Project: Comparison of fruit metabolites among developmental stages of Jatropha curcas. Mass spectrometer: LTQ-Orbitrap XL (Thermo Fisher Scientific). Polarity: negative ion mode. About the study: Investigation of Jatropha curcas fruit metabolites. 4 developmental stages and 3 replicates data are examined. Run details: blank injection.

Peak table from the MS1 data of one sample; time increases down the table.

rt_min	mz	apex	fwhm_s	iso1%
31.23	218.966	4.4e4	11	-
31.26	478.058	3.5e4	48	-
31.32	577.098	3.7e4	21	-
31.35	792.082	2.8e4	11	-
31.38	700.208	5.2e4	48	-
31.38	193.035	4.9e4	28	-
31.38	253.056	3.9e4	44	-
31.38	728.235	2.8e4	18	-
31.40	188.710	5.4e4	556	-
31.40	219.845	3.7e4	11	-
31.40	261.152	3.6e4	16	-
31.40	321.173	3.5e4	18	-
31.40	140.986	3.3e4	25	-
31.43	380.127	3.1e4	25	-
31.49	220.966	4.3e4	42	-
31.49	577.212	3.9e4	11	-
31.49	222.963	2.6e4	9	-
31.52	867.290	5.4e4	32	-
31.52	219.050	5.1e4	12	-
31.52	129.019	4.6e4	23	-
31.52	265.970	4.1e4	28	-
31.55	348.109	6.1e4	46	-
31.55	1041.610	4.0e4	18	-
31.58	792.071	3.3e4	34	-
31.58	577.437	3.3e4	23	-
31.61	1100.681	5.0e4	51	-
31.61	431.219	4.7e4	28	-
31.64	190.928	3.1e4	26	-
31.67	188.677	3.0e4	23	-
31.67	494.030	2.9e4	16	-
31.70	219.845	3.0e4	16	-
31.73	219.050	4.6e4	41	-
31.76	529.167	3.3e4	21	-
31.79	323.125	3.7e4	76	-
31.79	198.017	3.2e4	12	-
31.79	188.740	2.6e4	37	-
31.79	199.162	2.3e4	11	-
31.82	573.067	5.6e4	53	-
31.82	577.104	4.3e4	14	-
31.82	254.938	3.3e4	21	-
